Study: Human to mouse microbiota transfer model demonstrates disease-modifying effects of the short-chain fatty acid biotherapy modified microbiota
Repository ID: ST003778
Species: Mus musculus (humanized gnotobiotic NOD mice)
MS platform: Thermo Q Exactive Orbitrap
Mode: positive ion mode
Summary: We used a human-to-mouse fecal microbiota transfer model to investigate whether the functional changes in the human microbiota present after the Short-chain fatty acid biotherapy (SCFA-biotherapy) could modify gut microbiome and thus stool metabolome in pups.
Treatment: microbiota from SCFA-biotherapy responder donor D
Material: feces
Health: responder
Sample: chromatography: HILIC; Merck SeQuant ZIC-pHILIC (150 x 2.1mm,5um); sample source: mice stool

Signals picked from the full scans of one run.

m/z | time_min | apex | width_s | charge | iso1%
487.2308 | 6.24 | 9.7e5 | 39 | - | -
317.1829 | 6.26 | 1.6e6 | 46 | - | -
244.1183 | 6.26 | 1.5e6 | 58 | - | -
229.1187 | 6.26 | 1.3e6 | 49 | - | -
256.1295 | 6.26 | 1.1e6 | 28 | - | -
314.1232 | 6.26 | 1.1e6 | 34 | - | -
152.0710 | 6.26 | 9.9e5 | 43 | - | -
172.0973 | 6.27 | 2.2e6 | 55 | - | -
100.0647 | 6.27 | 2.0e6 | 4 | - | -
220.1185 | 6.27 | 1.5e6 | 73 | - | -
255.0217 | 6.27 | 1.4e6 | 5 | - | -
281.0926 | 6.27 | 1.2e6 | 24 | - | -
211.1081 | 6.27 | 1.0e6 | 71 | - | -
288.1435 | 6.27 | 1.0e6 | 44 | - | -
151.0968 | 6.29 | 3.1e6 | 39 | - | -
100.0823 | 6.29 | 1.8e6 | 14 | - | -
268.1180 | 6.29 | 1.6e6 | 15 | - | -
294.1456 | 6.29 | 1.5e6 | 41 | - | -
266.1246 | 6.29 | 1.3e6 | 35 | - | -
101.0729 | 6.29 | 1.1e6 | 38 | - | -
271.1128 | 6.29 | 1.0e6 | 11 | - | -
283.1410 | 6.31 | 3.0e6 | 68 | 1 | 29
473.2146 | 6.31 | 2.6e6 | 48 | 1 | 32
255.0940 | 6.31 | 1.5e6 | 34 | - | -
127.0504 | 6.32 | 2.6e6 | 49 | - | -
457.1977 | 6.32 | 1.8e6 | 32 | - | -
168.1235 | 6.32 | 1.6e6 | 27 | - | -
266.1024 | 6.32 | 1.6e6 | 37 | - | -
558.4522 | 6.32 | 1.1e6 | 96 | - | -
227.1029 | 6.34 | 3.4e6 | 69 | - | -
199.1083 | 6.34 | 1.9e6 | 74 | - | -
253.1185 | 6.34 | 1.9e6 | 58 | - | -
230.1029 | 6.34 | 1.6e6 | 61 | - | -
156.0659 | 6.34 | 1.5e6 | 61 | - | -
141.1138 | 6.34 | 1.3e6 | 90 | - | -
310.1289 | 6.34 | 1.2e6 | 50 | - | -
236.0924 | 6.34 | 1.1e6 | 61 | - | -
128.0709 | 6.34 | 1.1e6 | 38 | - | -
246.1342 | 6.34 | 1.1e6 | 53 | - | -
284.1253 | 6.34 | 1.0e6 | 25 | - | -
263.1032 | 6.34 | 1.0e6 | 9 | - | -
142.0866 | 6.35 | 2.6e6 | 50 | - | -
186.0767 | 6.35 | 1.7e6 | 69 | - | -
140.0709 | 6.35 | 1.1e6 | 56 | - | -
286.1408 | 6.37 | 3.8e6 | 65 | 1 | 19
253.0711 | 6.37 | 2.8e6 | 64 | - | -
100.0828 | 6.38 | 1.7e6 | 20 | - | -
170.0816 | 6.38 | 1.2e6 | 73 | - | -
176.0923 | 6.38 | 1.2e6 | 59 | - | -
168.1135 | 6.40 | 1.3e6 | 34 | - | -
104.0707 | 6.40 | 1.1e6 | 102 | - | -
260.1610 | 6.41 | 4.8e6 | 73 | - | -
269.1613 | 6.41 | 3.2e6 | 64 | - | -
243.0869 | 6.41 | 2.0e6 | 58 | - | -
282.1439 | 6.41 | 1.3e6 | 44 | - | -
169.0976 | 6.41 | 1.2e6 | 40 | - | -
370.1496 | 6.41 | 1.2e6 | 36 | - | -
124.0589 | 6.43 | 4.7e6 | 75 | - | -
192.1389 | 6.43 | 1.3e6 | 56 | - | -
563.1377 | 6.43 | 1.2e6 | 25 | - | -
234.0773 | 6.43 | 1.0e6 | 85 | - | -
100.0876 | 6.44 | 1.7e6 | 18 | - | -
248.1142 | 6.44 | 1.3e6 | 59 | - | -
161.1007 | 6.44 | 1.1e6 | 61 | - | -
255.1094 | 6.44 | 1.1e6 | 10 | - | -
162.0765 | 6.46 | 3.3e6 | 54 | - | -
255.0378 | 6.46 | 1.5e6 | 43 | - | -
182.0812 | 6.46 | 1.5e6 | 99 | - | -
100.0652 | 6.46 | 1.4e6 | 12 | - | -
225.0762 | 6.46 | 1.3e6 | 51 | - | -
174.0766 | 6.46 | 1.2e6 | 44 | - | -
351.1671 | 6.46 | 1.1e6 | 13 | - | -
271.0307 | 6.46 | 1.1e6 | 16 | - | -
118.0865 | 6.47 | 3.4e6 | 84 | - | -
219.1344 | 6.47 | 2.5e6 | 82 | - | -
309.0376 | 6.49 | 1.5e6 | 41 | - | -
158.0816 | 6.50 | 1.9e6 | 53 | - | -
180.0661 | 6.50 | 1.3e6 | 51 | - | -
176.0381 | 6.52 | 1.7e6 | 91 | - | -
277.0476 | 6.52 | 1.4e6 | 34 | - | -
295.0800 | 6.52 | 1.1e6 | 61 | - | -
189.1239 | 6.53 | 2.9e6 | 81 | - | -
221.0958 | 6.53 | 1.9e6 | 62 | - | -
154.0979 | 6.58 | 9.8e5 | 31 | - | -
212.1040 | 6.61 | 1.7e6 | 65 | - | -
100.0883 | 6.62 | 1.0e6 | 5 | - | -
148.0431 | 6.64 | 3.2e6 | 59 | - | -
153.0662 | 6.64 | 1.1e6 | 61 | - | -
134.0815 | 6.65 | 2.0e6 | 83 | - | -
100.0827 | 6.72 | 1.3e6 | 16 | - | -
130.1594 | 6.76 | 1.2e6 | 64 | - | -
155.0819 | 6.78 | 1.7e6 | 83 | - | -
146.0274 | 6.79 | 4.0e6 | 63 | - | -
128.9538 | 6.90 | 1.4e6 | 48 | - | -
100.0694 | 6.93 | 1.1e6 | 16 | - | -
124.0396 | 7.01 | 3.4e6 | 59 | - | -
100.0693 | 7.08 | 1.1e6 | 21 | - | -
276.1961 | 7.22 | 2.1e6 | 54 | 1 | 21
119.0818 | 7.41 | 2.1e6 | 7 | - | -
452.3226 | 7.41 | 1.6e6 | 62 | - | -
103.0868 | 7.41 | 1.5e6 | 5 | - | -
246.1901 | 7.42 | 1.2e6 | 25 | - | -
400.2445 | 7.42 | 1.0e6 | 45 | - | -
462.2613 | 7.50 | 1.3e6 | 15 | - | -
146.9806 | 7.50 | 1.1e6 | 14 | - | -
310.2746 | 7.51 | 4.2e6 | 24 | 1 | 23
520.3669 | 7.51 | 1.7e6 | 10 | - | -
480.2784 | 7.51 | 1.1e6 | 15 | 1 | 28
144.9825 | 7.53 | 3.0e6 | 15 | - | -
538.2822 | 7.53 | 1.2e6 | 15 | 1 | 34
279.1712 | 7.54 | 2.7e6 | 12 | 1 | 21
342.2397 | 7.54 | 1.9e6 | 15 | 1 | 30
300.2902 | 7.54 | 1.7e6 | 24 | - | -
785.4023 | 7.54 | 1.4e6 | 17 | 1 | 49
281.0927 | 7.54 | 1.2e6 | 15 | - | -
651.3612 | 7.56 | 2.9e6 | 15 | - | -
524.3719 | 7.56 | 2.6e6 | 10 | 1 | 40
568.3415 | 7.56 | 1.7e6 | 9 | 1 | 44
498.2880 | 7.56 | 1.4e6 | 20 | - | -
346.2350 | 7.56 | 1.2e6 | 13 | - | -
303.1710 | 7.56 | 1.1e6 | 7 | - | -
428.2663 | 7.56 | 9.9e5 | 5 | - | -
358.1983 | 7.57 | 2.1e6 | 12 | - | -
376.2247 | 7.57 | 1.1e6 | 15 | - | -
485.2299 | 7.57 | 1.0e6 | 5 | - | -
362.2543 | 7.59 | 4.4e6 | 5 | 1 | 21
595.3486 | 7.59 | 4.2e6 | 6 | 1 | 35
249.1271 | 7.59 | 3.8e6 | 5 | - | -
329.1506 | 7.59 | 3.6e6 | 5 | - | -
318.1821 | 7.59 | 3.2e6 | 7 | 1 | 24
943.5274 | 7.59 | 2.3e6 | 5 | 1 | 43
309.2064 | 7.59 | 2.3e6 | 9 | - | -
623.2834 | 7.59 | 2.1e6 | 5 | 1 | 33
426.3225 | 7.59 | 2.0e6 | 11 | - | -
516.3007 | 7.59 | 1.9e6 | 17 | - | -
219.0871 | 7.59 | 1.9e6 | 9 | - | -
405.2168 | 7.59 | 1.8e6 | 5 | - | -
334.1802 | 7.59 | 1.6e6 | 5 | - | -
291.1961 | 7.59 | 1.4e6 | 8 | - | -
348.1442 | 7.59 | 1.3e6 | 5 | - | -
586.3434 | 7.59 | 1.2e6 | 5 | - | -
311.2221 | 7.59 | 1.0e6 | 5 | - | -
367.2090 | 7.59 | 9.6e5 | 5 | - | -
239.1397 | 7.60 | 2.2e6 | 14 | - | -
701.4946 | 7.60 | 2.0e6 | 13 | 1 | 44
253.0715 | 7.60 | 1.9e6 | 8 | - | -
407.2312 | 7.60 | 1.1e6 | 6 | - | -
512.2041 | 7.60 | 1.0e6 | 5 | - | -
425.2411 | 7.60 | 1.0e6 | 11 | - | -
453.8457 | 7.62 | 2.1e6 | 10 | - | -
296.1698 | 7.62 | 1.9e6 | 10 | - | -
520.3388 | 7.63 | 4.9e6 | 8 | 1 | 36
522.3560 | 7.63 | 3.7e6 | 9 | 1 | 32
310.0914 | 7.63 | 3.1e6 | 7 | - | -
611.2662 | 7.63 | 2.6e6 | 7 | - | -
447.1299 | 7.63 | 1.6e6 | 7 | - | -
469.2090 | 7.63 | 1.4e6 | 8 | - | -
282.1340 | 7.63 | 1.4e6 | 11 | - | -
323.1242 | 7.63 | 1.4e6 | 5 | - | -
482.3612 | 7.65 | 4.6e6 | 5 | - | -
382.1481 | 7.65 | 4.1e6 | 6 | - | -
380.1345 | 7.65 | 2.0e6 | 8 | - | -
771.2138 | 7.65 | 1.8e6 | 14 | - | -
341.1709 | 7.65 | 1.6e6 | 9 | - | -
292.1188 | 7.65 | 1.6e6 | 15 | - | -
479.2143 | 7.65 | 1.2e6 | 12 | - | -
480.3100 | 7.65 | 1.2e6 | 5 | - | -
269.1504 | 7.65 | 1.1e6 | 18 | - | -
362.1240 | 7.65 | 1.1e6 | 15 | - | -
402.1548 | 7.65 | 1.0e6 | 8 | - | -
298.0973 | 7.66 | 4.2e6 | 5 | - | -
302.3060 | 7.66 | 4.1e6 | 12 | - | -
326.2088 | 7.66 | 3.4e6 | 12 | - | -
168.1137 | 7.66 | 3.2e6 | 5 | - | -
266.1250 | 7.66 | 3.1e6 | 7 | - | -
478.2950 | 7.66 | 2.9e6 | 3 | - | -
316.2246 | 7.66 | 2.9e6 | 4 | - | -
236.0927 | 7.66 | 2.7e6 | 8 | - | -
312.1081 | 7.66 | 2.7e6 | 7 | - | -
243.0982 | 7.66 | 2.6e6 | 7 | - | -
308.2588 | 7.66 | 2.4e6 | 5 | - | -
501.2455 | 7.66 | 2.3e6 | 10 | - | -
254.1506 | 7.66 | 2.2e6 | 8 | - | -
477.1402 | 7.66 | 1.8e6 | 8 | - | -
397.1135 | 7.66 | 1.7e6 | 7 | - | -
450.2955 | 7.66 | 1.7e6 | 5 | - | -
424.2824 | 7.66 | 1.6e6 | 5 | - | -
412.2447 | 7.66 | 1.6e6 | 5 | - | -
350.2083 | 7.66 | 1.5e6 | 9 | - | -
482.3243 | 7.66 | 1.5e6 | 7 | - | -
503.2256 | 7.66 | 1.5e6 | 5 | - | -
340.1396 | 7.66 | 1.5e6 | 17 | - | -
517.3015 | 7.66 | 1.5e6 | 12 | - | -
401.2407 | 7.66 | 1.5e6 | 7 | - | -
314.1238 | 7.66 | 1.4e6 | 15 | - | -
374.1827 | 7.66 | 1.4e6 | 8 | - | -
261.1453 | 7.66 | 1.4e6 | 13 | - | -
323.1610 | 7.66 | 1.4e6 | 9 | - | -
386.1241 | 7.66 | 1.3e6 | 7 | - | -
294.0980 | 7.66 | 1.3e6 | 15 | - | -
293.2121 | 7.66 | 1.2e6 | 9 | - | -
185.1292 | 7.66 | 1.2e6 | 6 | - | -
212.1286 | 7.66 | 1.2e6 | 8 | - | -
378.2023 | 7.66 | 1.2e6 | 10 | - | -
571.3475 | 7.66 | 1.1e6 | 8 | - | -
277.1187 | 7.66 | 1.1e6 | 7 | - | -
253.1550 | 7.66 | 1.1e6 | 23 | - | -
227.0925 | 7.66 | 1.1e6 | 28 | - | -
395.1816 | 7.66 | 1.0e6 | 7 | - | -
270.1467 | 7.66 | 1.0e6 | 8 | - | -
273.1230 | 7.66 | 9.7e5 | 8 | - | -
264.1235 | 7.66 | 9.6e5 | 9 | - | -
326.2698 | 7.68 | 5.0e6 | 5 | 1 | 26
240.1237 | 7.68 | 5.0e6 | 29 | - | -
332.2180 | 7.68 | 4.9e6 | 4 | - | -
318.2035 | 7.68 | 4.8e6 | 5 | - | -
226.1081 | 7.68 | 4.7e6 | 14 | - | -
328.2241 | 7.68 | 4.6e6 | 4 | - | -
306.1483 | 7.68 | 4.1e6 | 7 | - | -
153.0663 | 7.68 | 4.0e6 | 6 | - | -
430.2660 | 7.68 | 3.9e6 | 5 | - | -
368.2299 | 7.68 | 3.6e6 | 5 | - | -
452.3133 | 7.68 | 3.6e6 | 5 | - | -
336.1933 | 7.68 | 3.5e6 | 5 | - | -
366.2032 | 7.68 | 3.2e6 | 9 | - | -
468.3069 | 7.68 | 3.2e6 | 6 | - | -
402.2857 | 7.68 | 3.0e6 | 5 | - | -
342.1547 | 7.68 | 2.9e6 | 8 | - | -
334.2384 | 7.68 | 2.9e6 | 8 | - | -
403.2562 | 7.68 | 2.6e6 | 4 | - | -
86.0969 | 7.68 | 2.5e6 | 11 | - | -
423.2246 | 7.68 | 2.4e6 | 8 | - | -
329.1146 | 7.68 | 2.4e6 | 9 | - | -
333.2195 | 7.68 | 2.4e6 | 5 | - | -
248.1144 | 7.68 | 2.4e6 | 6 | - | -
312.1433 | 7.68 | 2.4e6 | 5 | - | -
320.1635 | 7.68 | 2.4e6 | 8 | - | -
330.2645 | 7.68 | 2.4e6 | 5 | - | -
425.1925 | 7.68 | 2.3e6 | 8 | 1 | 43
210.1133 | 7.68 | 2.2e6 | 8 | - | -
468.3348 | 7.68 | 2.2e6 | 4 | - | -
120.0812 | 7.68 | 2.2e6 | 10 | - | -
336.2535 | 7.68 | 2.1e6 | 5 | - | -
335.2337 | 7.68 | 2.1e6 | 4 | - | -
352.1393 | 7.68 | 2.1e6 | 5 | - | -
416.2491 | 7.68 | 2.1e6 | 9 | - | -
446.2626 | 7.68 | 2.0e6 | 8 | - | -
542.2727 | 7.68 | 2.0e6 | 9 | - | -
314.2084 | 7.68 | 2.0e6 | 5 | - | -
350.1737 | 7.68 | 1.9e6 | 12 | - | -
393.2153 | 7.68 | 1.9e6 | 9 | - | -
155.0820 | 7.68 | 1.9e6 | 8 | - | -
456.2827 | 7.68 | 1.9e6 | 7 | - | -
304.1663 | 7.68 | 1.8e6 | 8 | - | -
325.1764 | 7.68 | 1.8e6 | 7 | - | -
392.2184 | 7.68 | 1.8e6 | 9 | - | -
456.3324 | 7.68 | 1.8e6 | 8 | - | -
460.2791 | 7.68 | 1.8e6 | 7 | - | -
511.2870 | 7.68 | 1.8e6 | 5 | - | -
347.2333 | 7.68 | 1.8e6 | 5 | - | -
268.1182 | 7.68 | 1.8e6 | 7 | - | -
541.2664 | 7.68 | 1.7e6 | 7 | - | -
400.2702 | 7.68 | 1.7e6 | 5 | - | -
152.0822 | 7.68 | 1.7e6 | 5 | - | -
564.2392 | 7.68 | 1.6e6 | 7 | - | -
389.2407 | 7.68 | 1.6e6 | 5 | - | -
282.1822 | 7.68 | 1.6e6 | 5 | - | -
318.3011 | 7.68 | 1.6e6 | 9 | - | -
283.1659 | 7.68 | 1.6e6 | 9 | - | -
513.3012 | 7.68 | 1.6e6 | 5 | - | -
324.1440 | 7.68 | 1.6e6 | 9 | - | -
224.1287 | 7.68 | 1.6e6 | 8 | - | -
360.1928 | 7.68 | 1.6e6 | 5 | - | -
360.2749 | 7.68 | 1.5e6 | 10 | - | -
184.1089 | 7.68 | 1.5e6 | 5 | - | -
298.1283 | 7.68 | 1.5e6 | 29 | - | -
310.1293 | 7.68 | 1.5e6 | 10 | - | -
332.1996 | 7.68 | 1.5e6 | 11 | - | -
432.2445 | 7.68 | 1.5e6 | 12 | - | -
553.2979 | 7.68 | 1.4e6 | 9 | - | -
188.1288 | 7.68 | 1.4e6 | 9 | - | -
364.1883 | 7.68 | 1.4e6 | 9 | - | -
556.2988 | 7.68 | 1.4e6 | 12 | - | -
417.2029 | 7.68 | 1.4e6 | 7 | - | -
434.2572 | 7.68 | 1.3e6 | 6 | - | -
520.2791 | 7.68 | 1.3e6 | 9 | - | -
348.1594 | 7.68 | 1.3e6 | 11 | - | -
324.1930 | 7.68 | 1.3e6 | 7 | - | -
467.2911 | 7.68 | 1.3e6 | 9 | - | -
337.1764 | 7.68 | 1.2e6 | 13 | - | -
401.1825 | 7.68 | 1.2e6 | 6 | - | -
316.2857 | 7.68 | 1.2e6 | 9 | - | -
301.1192 | 7.68 | 1.2e6 | 12 | - | -
430.3165 | 7.68 | 1.2e6 | 5 | - | -
368.1132 | 7.68 | 1.2e6 | 6 | - | -
261.1242 | 7.68 | 1.2e6 | 9 | - | -
609.3297 | 7.68 | 1.1e6 | 22 | - | -
262.1083 | 7.68 | 1.1e6 | 12 | - | -
204.1600 | 7.68 | 1.1e6 | 5 | - | -
254.1390 | 7.68 | 1.1e6 | 14 | - | -
220.0983 | 7.68 | 1.1e6 | 7 | - | -
531.3141 | 7.68 | 1.1e6 | 10 | - | -
200.1399 | 7.68 | 1.0e6 | 5 | - | -
501.3055 | 7.68 | 1.0e6 | 7 | - | -
448.2811 | 7.68 | 1.0e6 | 8 | - | -
415.2574 | 7.68 | 1.0e6 | 8 | - | -
559.3474 | 7.68 | 1.0e6 | 6 | - | -
448.2290 | 7.68 | 9.9e5 | 8 | - | -
361.1398 | 7.68 | 9.9e5 | 7 | - | -
330.2034 | 7.69 | 4.1e6 | 8 | - | -
382.1982 | 7.69 | 3.9e6 | 10 | - | -
332.1824 | 7.69 | 3.8e6 | 10 | - | -
321.2178 | 7.69 | 3.2e6 | 10 | - | -
391.2056 | 7.69 | 2.4e6 | 9 | - | -
174.1131 | 7.69 | 2.0e6 | 8 | - | -
475.2296 | 7.69 | 2.0e6 | 8 | - | -
317.1138 | 7.69 | 1.9e6 | 14 | - | -
312.1927 | 7.69 | 1.7e6 | 57 | - | -
466.2913 | 7.69 | 1.7e6 | 5 | - | -
326.1740 | 7.69 | 1.7e6 | 9 | - | -
549.2923 | 7.69 | 1.5e6 | 5 | - | -
450.0834 | 7.69 | 1.5e6 | 7 | - | -
396.2145 | 7.69 | 1.3e6 | 11 | - | -
487.2890 | 7.69 | 1.2e6 | 10 | - | -
389.2040 | 7.69 | 1.1e6 | 7 | - | -
318.1668 | 7.69 | 1.1e6 | 10 | - | -
511.3283 | 7.69 | 1.1e6 | 15 | - | -
352.1871 | 7.71 | 3.9e6 | 11 | - | -
313.1223 | 7.71 | 3.3e6 | 11 | - | -
405.2722 | 7.71 | 3.0e6 | 5 | - | -
377.1920 | 7.71 | 2.6e6 | 8 | - | -
190.0508 | 7.71 | 1.6e6 | 10 | - | -
375.2252 | 7.71 | 1.5e6 | 13 | - | -
535.2808 | 7.71 | 1.5e6 | 6 | - | -
157.1341 | 7.71 | 1.5e6 | 7 | - | -
300.1572 | 7.71 | 1.2e6 | 14 | - | -
193.1230 | 7.72 | 4.6e6 | 8 | - | -
225.1236 | 7.72 | 3.8e6 | 10 | - | -
148.0431 | 7.72 | 3.7e6 | 6 | - | -
132.1022 | 7.72 | 2.9e6 | 10 | - | -
118.0865 | 7.72 | 2.5e6 | 13 | - | -
364.2237 | 7.72 | 2.4e6 | 15 | - | -
284.1258 | 7.72 | 2.2e6 | 8 | - | -
269.1756 | 7.72 | 2.2e6 | 5 | - | -
258.1238 | 7.72 | 2.0e6 | 7 | - | -
252.1229 | 7.72 | 2.0e6 | 12 | - | -
258.1346 | 7.72 | 1.7e6 | 10 | - | -
290.1237 | 7.72 | 1.5e6 | 11 | - | -
105.0549 | 7.72 | 1.5e6 | 7 | - | -
327.1922 | 7.72 | 1.3e6 | 9 | - | -
295.0798 | 7.72 | 1.3e6 | 10 | - | -
287.1608 | 7.72 | 1.2e6 | 62 | - | -
392.2412 | 7.72 | 1.2e6 | 5 | - | -
362.2096 | 7.72 | 1.2e6 | 15 | - | -
435.2839 | 7.72 | 1.1e6 | 5 | - | -
133.1015 | 7.72 | 1.0e6 | 6 | - | -
303.1490 | 7.74 | 3.7e6 | 8 | 1 | 30
283.1084 | 7.74 | 2.7e6 | 7 | - | -
222.0770 | 7.74 | 2.3e6 | 8 | - | -
366.2143 | 7.74 | 2.0e6 | 9 | - | -
247.1292 | 7.74 | 1.9e6 | 7 | - | -
276.1346 | 7.74 | 1.6e6 | 12 | - | -
387.2248 | 7.74 | 1.3e6 | 13 | - | -
248.1035 | 7.74 | 1.3e6 | 15 | - | -
741.2028 | 7.74 | 1.1e6 | 25 | - | -
404.1927 | 7.74 | 1.0e6 | 11 | - | -
218.0931 | 7.75 | 3.5e6 | 7 | - | -
142.0979 | 7.75 | 3.1e6 | 8 | - | -
308.1731 | 7.75 | 2.7e6 | 8 | - | -
285.1445 | 7.75 | 2.4e6 | 11 | - | -
319.2022 | 7.75 | 2.3e6 | 13 | - | -
230.1398 | 7.75 | 2.1e6 | 21 | - | -
226.1192 | 7.75 | 1.9e6 | 20 | - | -
196.0640 | 7.75 | 1.6e6 | 9 | - | -
263.1032 | 7.75 | 1.5e6 | 7 | - | -
330.1682 | 7.75 | 1.4e6 | 7 | - | -
658.1986 | 7.77 | 3.7e6 | 25 | - | -
506.2805 | 7.77 | 2.7e6 | 10 | 1 | 46
343.1981 | 7.77 | 2.5e6 | 88 | - | -
369.1784 | 7.77 | 2.2e6 | 19 | - | -
409.2105 | 7.77 | 2.1e6 | 35 | - | -
260.2590 | 7.77 | 2.0e6 | 11 | - | -
334.1972 | 7.77 | 1.5e6 | 12 | - | -
402.2352 | 7.77 | 1.4e6 | 35 | - | -
345.1111 | 7.77 | 1.2e6 | 13 | - | -
248.1498 | 7.78 | 3.6e6 | 17 | - | -
231.1343 | 7.78 | 3.0e6 | 15 | - | -
264.1095 | 7.78 | 1.4e6 | 9 | - | -
224.1133 | 7.78 | 1.3e6 | 9 | - | -
147.0768 | 7.78 | 1.3e6 | 15 | - | -
408.3114 | 7.78 | 1.2e6 | 6 | - | -
219.0977 | 7.78 | 1.0e6 | 9 | - | -
99.0443 | 7.78 | 9.7e5 | 6 | - | -
180.0661 | 7.80 | 4.9e6 | 13 | - | -
340.1993 | 7.80 | 2.9e6 | 24 | - | -
290.1026 | 7.80 | 1.1e6 | 14 | - | -
173.0814 | 7.80 | 1.0e6 | 6 | - | -
311.1606 | 7.81 | 4.3e6 | 16 | - | -
287.0556 | 7.81 | 3.1e6 | 15 | 1 | 21
255.1339 | 7.81 | 2.7e6 | 22 | - | -
